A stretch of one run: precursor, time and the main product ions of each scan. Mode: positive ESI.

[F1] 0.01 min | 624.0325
(393.9692,3) | (413.9753,3) | (415.9730,3) | (455.9859,3) | (475.9911,4) | (477.9875,6) | (540.0038,14) | (541.0096,2) | (558.0157,5) | (622.0286,100) | (624.0338,3)

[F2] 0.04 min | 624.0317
(393.9699,3) | (413.9746,2) | (455.9868,3) | (475.9930,3) | (477.9862,5) | (540.0046,13) | (558.0153,6) | (622.0288,100) | (624.0308,3)

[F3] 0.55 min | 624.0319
(393.9698,4) | (413.9753,3) | (415.9712,3) | (455.9867,2) | (475.9907,3) | (477.9879,6) | (540.0049,12) | (558.0149,5) | (622.0292,100) | (624.0324,3)

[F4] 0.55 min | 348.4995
(96.0464,9) | (96.9476,14) | (97.0300,10) | (110.0575,8) | (113.9710,15) | (119.0383,10) | (120.0393,10) | (129.1028,9) | (136.0610,100) | (136.9386,13) | (137.0430,40) | (138.0474,9) | (144.1245,9) | (153.9762,8) | (157.0111,9) | (158.9648,11) | (162.1042,8) | (163.0482,8) | (169.9249,10) | (178.1156,9) | (179.0172,8) | (183.0042,9) | (191.0492,9) | (191.9195,10) | (195.0116,9) | (196.8586,8) | (200.0070,10) | (202.0302,12) | (230.0815,9) | (233.0981,9) | (249.8580,10) | (258.0883,11) | (306.9460,9) | (308.0453,10) | (320.1716,10) | (338.9464,11)

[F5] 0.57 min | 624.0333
(393.9673,4) | (413.9769,2) | (415.9715,2) | (455.9879,3) | (475.9941,3) | (477.9879,6) | (540.0045,14) | (541.0063,2) | (558.0157,4) | (622.0287,100) | (624.0324,3)

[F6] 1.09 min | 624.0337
(393.9685,3) | (455.9854,2) | (475.9921,4) | (477.9893,5) | (540.0046,11) | (558.0137,3) | (622.0289,100) | (624.0330,2)

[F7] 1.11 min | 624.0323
(393.9694,3) | (413.9740,3) | (415.9716,2) | (455.9861,3) | (475.9933,3) | (477.9890,7) | (540.0054,13) | (558.0162,5) | (622.0285,100) | (624.0338,3)

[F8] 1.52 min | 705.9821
(84.9145,12) | (153.0193,12) | (159.0928,11) | (314.1957,10) | (334.1926,11) | (368.9616,10) | (384.0644,11) | (404.4497,12) | (414.4611,10) | (422.9316,10) | (425.8918,10) | (438.4109,11) | (456.0124,10) | (465.3275,17) | (478.8403,12) | (481.8937,15) | (546.4547,14) | (560.0157,13) | (560.6046,12) | (562.0192,10) | (570.8245,14) | (582.0026,11) | (596.0562,10) | (602.0098,18) | (622.0208,18) | (640.9263,11) | (643.6298,11) | (644.0093,100) | (644.0900,10) | (645.0187,27) | (646.0186,10) | (646.0607,11) | (649.9719,13) | (668.0783,12) | (685.9766,14) | (705.9815,20)

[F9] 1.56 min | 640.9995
(123.1247,69) | (136.0551,52) | (163.0025,57) | (227.0186,57) | (255.9985,61) | (266.9949,58) | (277.9339,53) | (293.1777,55) | (310.9972,54) | (326.9052,68) | (338.9062,69) | (343.3797,52) | (354.8963,56) | (360.8563,71) | (374.9684,59) | (385.4190,53) | (387.3594,62) | (388.6962,52) | (394.8928,48) | (398.8775,59) | (432.9441,53) | (445.2255,52) | (446.5283,55) | (450.9128,53) | (455.4206,55) | (458.9143,48) | (465.0098,54) | (468.8373,49) | (478.1307,47) | (503.9323,52) | (508.4907,53) | (518.0029,100) | (583.9804,48) | (599.9546,52) | (602.0177,67) | (629.1555,52)

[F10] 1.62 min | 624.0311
(393.9691,4) | (413.9764,3) | (455.9869,2) | (475.9904,3) | (477.9881,6) | (540.0054,15) | (558.0166,5) | (622.0278,100) | (624.0326,3)

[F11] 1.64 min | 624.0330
(331.9529,2) | (393.9704,4) | (413.9753,2) | (455.9860,3) | (475.9933,4) | (477.9885,5) | (540.0046,12) | (558.0145,4) | (622.0280,100) | (624.0347,2)

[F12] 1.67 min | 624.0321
(393.9695,3) | (415.9695,3) | (455.9843,3) | (475.9925,3) | (477.9868,6) | (540.0042,12) | (541.0082,3) | (558.0167,5) | (622.0286,100) | (624.0300,3)

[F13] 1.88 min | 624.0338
(331.9527,2) | (393.9720,4) | (413.9742,3) | (455.9867,3) | (475.9939,3) | (477.9885,5) | (540.0057,13) | (541.0037,2) | (558.0148,6) | (622.0287,100) | (624.0331,3)

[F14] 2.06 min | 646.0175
(136.0620,11) | (162.0232,9) | (204.0892,9) | (229.0382,8) | (237.9913,8) | (241.0128,8) | (278.9667,10) | (279.2261,10) | (295.8965,10) | (302.9528,9) | (355.8943,9) | (370.9484,11) | (377.3928,10) | (380.3369,9) | (384.2086,9) | (389.8110,9) | (400.0111,12) | (406.2087,8) | (407.4250,12) | (417.1472,9) | (419.1622,9) | (431.8640,10) | (437.8027,10) | (445.1163,10) | (456.4958,8) | (473.1522,8) | (492.4715,8) | (504.5177,9) | (536.9589,8) | (540.0255,10) | (551.9957,11) | (555.0063,9) | (612.3068,10) | (622.0370,8) | (643.6903,13) | (644.0107,100)

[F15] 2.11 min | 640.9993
(149.0569,58) | (312.2020,55) | (313.1945,63) | (313.9451,83) | (336.9231,67) | (339.8409,72) | (348.3949,56) | (356.9763,53) | (374.4446,66) | (375.9982,58) | (410.0523,70) | (413.9749,55) | (416.8874,60) | (417.9731,85) | (420.3608,66) | (434.9339,61) | (436.3920,63) | (450.1057,71) | (453.9987,57) | (454.2277,67) | (455.9841,65) | (473.8492,55) | (486.1626,84) | (493.8525,56) | (496.5252,55) | (500.5645,70) | (521.0023,64) | (542.0019,56) | (551.5092,58) | (559.1680,55) | (582.0334,75) | (597.2567,61) | (602.0025,100) | (602.0493,81) | (622.0436,67) | (624.8345,62)

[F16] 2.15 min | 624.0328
(393.9702,3) | (455.9853,4) | (475.9923,2) | (477.9883,5) | (540.0052,13) | (541.0067,2) | (558.0150,5) | (622.0284,100) | (624.0317,2)

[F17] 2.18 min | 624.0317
(393.9696,3) | (413.9742,3) | (455.9871,3) | (475.9901,3) | (477.9886,5) | (540.0057,13) | (558.0150,4) | (622.0287,100) | (624.0323,3)

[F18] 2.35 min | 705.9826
(207.0997,14) | (254.9515,13) | (270.9508,13) | (299.8534,13) | (312.9796,10) | (336.9669,9) | (349.9160,9) | (353.0053,11) | (356.9801,10) | (389.8780,12) | (412.9753,13) | (416.2172,12) | (417.4402,9) | (418.8769,11) | (419.0439,12) | (428.9405,12) | (447.3783,16) | (448.4099,12) | (454.8642,10) | (457.3251,12) | (472.9052,11) | (484.4045,12) | (492.5464,10) | (495.8026,10) | (530.5362,10) | (582.0002,10) | (602.0287,20) | (619.7469,10) | (622.0089,10) | (622.0468,10) | (622.2205,10) | (644.0052,100) | (665.5746,9) | (666.1657,12) | (689.9886,10) | (705.9730,25)

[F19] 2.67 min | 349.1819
(110.9677,10) | (119.0492,8) | (120.0827,10) | (124.9867,8) | (128.9786,9) | (129.9365,8) | (135.1165,9) | (136.0620,8) | (144.9908,8) | (165.9556,8) | (170.0754,7) | (170.9850,9) | (173.0445,8) | (181.9288,8) | (186.0836,8) | (218.0206,9) | (224.8528,8) | (226.1558,10) | (229.9088,8) | (233.1923,8) | (236.9302,8) | (245.0431,8) | (249.9745,9) | (256.9067,8) | (264.9598,8) | (269.0084,9) | (272.1282,13) | (274.3357,10) | (285.1707,9) | (295.8554,11) | (298.8546,8) | (308.8459,10) | (319.1859,8) | (343.2432,8) | (347.1777,8) | (349.1820,100)

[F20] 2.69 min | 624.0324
(331.9515,2) | (393.9698,4) | (415.9702,2) | (455.9854,3) | (475.9942,2) | (477.9862,6) | (540.0053,13) | (558.0165,3) | (622.0286,100) | (624.0340,2)

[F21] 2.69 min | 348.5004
(129.0959,88) | (136.0829,70) | (143.9812,72) | (161.0389,74) | (165.9582,86) | (170.0416,99) | (172.1085,92) | (173.1230,80) | (176.9991,77) | (180.9958,93) | (188.0871,74) | (195.0700,68) | (197.9127,74) | (206.9021,70) | (208.0775,81) | (213.0418,69) | (218.1028,91) | (236.8949,69) | (237.1814,74) | (238.8948,74) | (241.9406,82) | (245.9317,68) | (248.8304,92) | (250.8342,95) | (251.9197,73) | (258.8947,100) | (259.8402,76) | (260.2029,65) | (271.9345,70) | (278.1263,64) | (291.1671,68) | (295.1984,69) | (307.0053,64) | (313.2016,64) | (322.9624,65) | (333.9597,62)

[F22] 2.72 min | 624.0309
(393.9700,4) | (415.9713,3) | (455.9842,3) | (475.9913,3) | (477.9876,5) | (540.0043,11) | (558.0158,5) | (622.0285,100) | (624.0309,3)

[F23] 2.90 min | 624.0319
(331.9522,2) | (393.9703,3) | (413.9772,2) | (415.9722,2) | (455.9853,2) | (475.9917,3) | (477.9879,6) | (540.0053,13) | (558.0145,4) | (622.0284,100) | (624.0298,3)

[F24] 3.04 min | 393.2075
(98.9805,4) | (117.1197,5) | (122.0340,5) | (127.0399,5) | (129.1020,8) | (130.1113,5) | (143.0157,5) | (149.0229,5) | (156.9818,4) | (158.9899,5) | (169.0129,5) | (177.0072,4) | (186.1162,4) | (194.0928,6) | (198.0916,4) | (201.1486,5) | (206.9251,5) | (216.1293,4) | (229.0484,5) | (264.9760,5) | (269.1181,4) | (276.0889,4) | (279.1297,5) | (297.9886,6) | (299.0408,5) | (304.9897,5) | (307.1346,5) | (308.9928,5) | (311.1694,8) | (319.9886,8) | (329.1758,13) | (339.9475,5) | (389.1790,5) | (393.2078,100)

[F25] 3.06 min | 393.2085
(129.1030,9) | (159.0326,5) | (161.9827,6) | (173.0132,6) | (185.0141,6) | (200.0352,6) | (201.1204,5) | (211.8615,5) | (215.1444,5) | (221.9792,5) | (222.1186,5) | (223.8633,5) | (228.0784,6) | (229.9729,6) | (247.9341,5) | (253.9392,6) | (254.9202,5) | (259.0710,5) | (261.9298,5) | (273.9173,6) | (295.1917,5) | (307.1415,5) | (311.1643,9) | (329.0029,7) | (330.1880,5) | (345.2780,5) | (355.2639,5) | (358.3089,7) | (376.7552,6) | (393.2081,100)

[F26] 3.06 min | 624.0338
(393.9678,2) | (413.9732,2) | (455.9852,3) | (475.9918,3) | (477.9874,5) | (540.0052,12) | (558.0153,4) | (622.0286,100) | (624.0301,3)

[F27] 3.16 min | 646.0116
(129.0997,11) | (132.9024,9) | (136.0620,12) | (151.0805,10) | (213.1174,11) | (216.1526,15) | (313.1417,10) | (313.1948,12) | (319.1575,10) | (324.0005,11) | (367.1632,10) | (389.8074,11) | (389.8349,11) | (400.9869,16) | (411.9164,12) | (414.4002,12) | (431.5248,9) | (438.5109,13) | (444.9273,12) | (448.4120,10) | (454.4908,11) | (461.8136,10) | (472.1483,12) | (472.1915,13) | (478.4919,11) | (483.2664,15) | (501.2822,10) | (507.4319,12) | (527.4914,10) | (553.0856,11) | (622.0120,14) | (622.0486,15) | (628.1423,11) | (644.0084,100) | (644.0918,12) | (646.0150,13)

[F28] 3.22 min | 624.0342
(351.9596,2) | (393.9706,3) | (455.9881,3) | (475.9944,3) | (477.9866,5) | (540.0057,12) | (558.0150,5) | (622.0290,100) | (624.0318,3)

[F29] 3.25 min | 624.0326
(393.9692,4) | (413.9753,2) | (455.9852,3) | (475.9900,3) | (477.9880,4) | (540.0038,11) | (541.0068,2) | (558.0156,4) | (622.0290,100) | (624.0336,3)

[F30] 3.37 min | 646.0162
(101.0665,10) | (129.0994,10) | (155.0868,11) | (319.3923,11) | (339.2726,11) | (343.1438,13) | (349.1459,10) | (380.7601,11) | (391.9401,11) | (392.2081,13) | (396.1713,12) | (407.9354,10) | (412.3004,10) | (420.2713,12) | (421.8640,14) | (441.9100,9) | (442.9984,11) | (450.0258,9) | (455.7477,10) | (456.9254,10) | (468.8761,10) | (470.0145,10) | (473.1566,10) | (489.9353,10) | (506.2138,9) | (514.2965,10) | (519.8221,9) | (529.1796,10) | (534.9363,10) | (543.2168,9) | (570.3016,10) | (583.1967,11) | (591.5315,11) | (629.9645,11) | (643.7964,11) | (644.0106,100)

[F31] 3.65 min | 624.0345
(393.9696,2) | (455.9876,3) | (475.9918,3) | (477.9868,4) | (540.0056,13) | (558.0145,5) | (622.0287,100) | (624.0309,3)

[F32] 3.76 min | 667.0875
(129.0971,14) | (144.0718,16) | (148.0624,20) | (171.1131,12) | (187.0664,16) | (212.1462,11) | (215.1036,11) | (217.0808,17) | (219.1594,12) | (227.0619,15) | (232.1148,11) | (240.1023,19) | (242.1553,12) | (245.0757,13) | (259.0102,12) | (286.1038,34) | (287.0925,15) | (296.1329,12) | (310.1836,12) | (316.1129,15) | (339.2325,16) | (341.1365,16) | (350.3445,11) | (387.1539,14) | (404.2057,12) | (414.9841,11) | (422.4121,14) | (440.1920,11) | (447.4373,12) | (545.9526,11) | (550.7108,12) | (558.0376,17) | (564.7968,12) | (622.0292,100) | (623.0365,28) | (627.7637,11)

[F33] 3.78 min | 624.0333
(393.9700,3) | (413.9747,2) | (455.9866,3) | (475.9930,3) | (477.9876,7) | (540.0048,13) | (558.0140,5) | (622.0286,100) | (624.0315,3)

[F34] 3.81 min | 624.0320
(393.9704,3) | (413.9758,3) | (415.9727,2) | (455.9848,3) | (475.9946,4) | (477.9897,5) | (540.0047,15) | (558.0148,5) | (622.0283,100) | (624.0300,2)

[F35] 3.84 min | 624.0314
(331.9510,2) | (393.9684,4) | (415.9720,2) | (455.9868,3) | (475.9934,3) | (477.9889,4) | (540.0059,13) | (541.0080,2) | (558.0135,5) | (622.0289,100) | (624.0320,3)

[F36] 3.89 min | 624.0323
(331.9535,2) | (393.9696,3) | (415.9700,2) | (455.9862,3) | (475.9916,4) | (477.9880,5) | (540.0057,15) | (558.0158,5) | (622.0283,100) | (624.0322,3)

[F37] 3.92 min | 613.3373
(106.0443,2) | (110.0701,2) | (115.0530,2) | (128.9673,2) | (129.1018,3) | (152.0533,2) | (200.1055,2) | (205.1054,2) | (207.1599,2) | (217.1340,2) | (221.1082,2) | (227.0606,3) | (251.1212,2) | (287.0050,2) | (292.8574,2) | (304.1352,2) | (317.9959,2) | (323.2415,2) | (334.9461,2) | (369.1719,2) | (394.1931,2) | (396.3931,2) | (417.6925,2) | (463.8474,2) | (467.4937,2) | (472.7669,2) | (485.9258,2) | (489.2570,2) | (498.1987,2) | (505.2626,2) | (521.8615,2) | (548.9651,2) | (563.6811,2) | (611.6288,2) | (611.6865,2) | (613.3383,100)

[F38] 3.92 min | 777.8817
(115.0871,19) | (133.0600,21) | (145.0618,12) | (157.0759,12) | (159.0787,16) | (171.1149,17) | (189.0849,12) | (201.0808,18) | (227.0674,83) | (228.0666,15) | (244.0909,34) | (245.0779,30) | (258.1046,15) | (286.1014,16) | (286.1324,13) | (288.1189,14) | (312.1548,18) | (316.1125,100) | (336.1674,11) | (351.1270,17) | (369.1353,23) | (387.1503,53) | (399.2393,12) | (413.1683,13) | (446.2149,13) | (446.9825,12) | (459.1914,14) | (486.2127,15) | (502.1724,19) | (520.1802,14) | (540.0671,12) | (588.2574,12) | (614.3326,12) | (622.0299,15) | (633.7865,11) | (641.8234,11)

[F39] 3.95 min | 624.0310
(393.9684,2) | (413.9756,2) | (455.9852,3) | (475.9915,2) | (477.9868,5) | (540.0050,11) | (558.0153,5) | (622.0287,100) | (624.0302,3)

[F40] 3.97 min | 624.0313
(393.9686,4) | (413.9759,3) | (415.9734,2) | (455.9869,3) | (475.9925,4) | (477.9872,6) | (540.0063,13) | (558.0148,5) | (622.0288,100) | (624.0299,2)

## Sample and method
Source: Homo sapiens
Mass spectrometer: maXis
Method: aqueous extract, maXis
Material: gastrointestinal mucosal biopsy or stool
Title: Human dataset
Tags: Human, Gastrointestinal tract
